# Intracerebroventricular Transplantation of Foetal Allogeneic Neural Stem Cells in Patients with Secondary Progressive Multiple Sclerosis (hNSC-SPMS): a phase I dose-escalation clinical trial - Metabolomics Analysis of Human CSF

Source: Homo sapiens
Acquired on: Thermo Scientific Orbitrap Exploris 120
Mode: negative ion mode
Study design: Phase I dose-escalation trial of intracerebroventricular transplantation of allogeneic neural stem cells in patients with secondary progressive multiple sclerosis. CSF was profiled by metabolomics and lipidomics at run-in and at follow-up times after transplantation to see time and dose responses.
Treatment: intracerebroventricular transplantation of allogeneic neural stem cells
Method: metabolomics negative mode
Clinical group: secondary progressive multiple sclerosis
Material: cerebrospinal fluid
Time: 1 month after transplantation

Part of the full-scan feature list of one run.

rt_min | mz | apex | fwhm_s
3.82 | 573.1030 | 7.5e4 | 2
3.82 | 160.8889 | 7.5e4 | 1
3.82 | 325.1844 | 7.2e4 | 2
3.82 | 572.1040 | 7.1e4 | 2
3.82 | 473.1778 | 6.5e4 | 2
3.82 | 574.1045 | 6.4e4 | 2
3.82 | 191.0197 | 7.7e5 | 6
3.82 | 162.8935 | 7.4e5 | 4
3.82 | 257.1758 | 5.0e5 | 1
3.82 | 160.8927 | 5.0e5 | 5
3.82 | 196.9015 | 4.9e5 | 3
3.82 | 156.8949 | 4.2e5 | 5
3.82 | 157.1234 | 3.2e5 | 2
3.82 | 164.8955 | 3.1e5 | 4
3.82 | 158.8931 | 2.6e5 | 4
3.82 | 337.7965 | 2.5e5 | 15
3.82 | 354.8518 | 1.8e5 | 2
3.82 | 204.9040 | 1.5e5 | 2
3.82 | 119.0350 | 1.2e5 | 14
3.82 | 306.9905 | 6.5e4 | 2
3.82 | 197.9015 | 6.4e4 | 3
3.83 | 159.8939 | 4.6e5 | 4
3.83 | 238.8701 | 3.8e5 | 6
3.83 | 340.7960 | 3.8e5 | 15
3.83 | 161.8941 | 2.6e5 | 4
3.83 | 334.7975 | 2.5e5 | 15
3.83 | 242.8727 | 2.2e5 | 7
3.83 | 339.7963 | 1.6e5 | 15
3.83 | 342.7982 | 1.5e5 | 15
3.83 | 274.8793 | 1.3e5 | 6
3.83 | 143.9156 | 9.1e4 | 5
3.83 | 202.9033 | 9.0e4 | 2
3.83 | 240.8708 | 5.9e5 | 6
3.83 | 171.1391 | 3.6e5 | 2
3.83 | 234.8722 | 3.2e5 | 7
3.83 | 236.8705 | 2.1e5 | 6
3.83 | 239.8714 | 2.0e5 | 8
3.83 | 336.7958 | 1.4e5 | 15
3.83 | 103.9567 | 7.4e4 | 7
3.84 | 237.8712 | 3.7e5 | 7
3.84 | 426.0222 | 1.4e5 | 14
3.84 | 818.5556 | 1.3e5 | 5
3.84 | 212.8347 | 1.2e5 | 7
3.84 | 137.8919 | 1.8e5 | 7
3.84 | 271.2279 | 1.0e5 | 4
3.84 | 763.5608 | 1.0e5 | 5
3.85 | 135.8948 | 5.8e5 | 8
3.85 | 130.9312 | 4.4e5 | 6
3.85 | 338.7953 | 2.9e5 | 15
3.85 | 132.9002 | 2.6e5 | 6
3.85 | 269.2122 | 1.9e5 | 6
3.85 | 214.8329 | 1.4e5 | 6
3.85 | 185.1547 | 9.6e4 | 2
3.85 | 352.8562 | 7.1e4 | 9
3.85 | 169.8337 | 6.6e4 | 5
3.85 | 93.0206 | 1.3e5 | 2
3.85 | 203.8689 | 1.1e5 | 4
3.85 | 149.9447 | 8.1e4 | 7
3.85 | 341.7958 | 7.8e4 | 14
3.85 | 820.5689 | 6.6e4 | 5
3.86 | 147.9465 | 1.6e5 | 9
3.86 | 794.5540 | 6.4e4 | 4
3.86 | 96.9697 | 3.6e5 | 3
3.86 | 264.9520 | 2.9e5 | 19
3.86 | 132.9294 | 2.3e5 | 6
3.86 | 172.9579 | 1.7e5 | 15
3.86 | 205.8671 | 8.9e4 | 5
3.87 | 114.9363 | 7.0e5 | 8
3.87 | 118.9269 | 2.2e5 | 5
3.87 | 199.1703 | 1.5e5 | 2
3.87 | 522.2377 | 9.3e4 | 5
3.87 | 94.9806 | 3.0e5 | 4
3.87 | 132.9235 | 1.3e5 | 7
3.88 | 114.9342 | 4.6e5 | 20
3.88 | 116.9343 | 3.2e5 | 7
3.88 | 383.1895 | 3.2e5 | 3
3.88 | 329.2698 | 2.6e5 | 3
3.88 | 167.8367 | 8.5e4 | 4
3.88 | 379.2521 | 7.8e4 | 3
3.89 | 96.9697 | 3.9e5 | 16
3.89 | 314.0823 | 1.1e5 | 4
3.89 | 213.1860 | 1.0e5 | 4
3.89 | 118.9328 | 8.7e4 | 18
3.89 | 93.0207 | 1.1e5 | 3
3.89 | 196.9044 | 6.3e4 | 3
3.90 | 192.9114 | 2.2e5 | 10
3.90 | 225.1860 | 1.0e5 | 3
3.90 | 196.9100 | 7.1e4 | 10
3.91 | 176.8953 | 6.8e4 | 9
3.91 | 162.8935 | 3.3e5 | 4
3.92 | 339.0028 | 9.1e4 | 11
3.92 | 273.8831 | 8.5e4 | 8
3.92 | 311.0993 | 6.8e4 | 18
3.92 | 195.9058 | 7.0e5 | 12
3.92 | 241.2173 | 1.2e5 | 18
3.92 | 78.9591 | 1.0e5 | 20
3.93 | 272.8832 | 3.7e5 | 9
3.94 | 227.2017 | 1.8e5 | 15
3.95 | 196.8949 | 1.0e5 | 12
3.95 | 176.9359 | 6.6e4 | 16
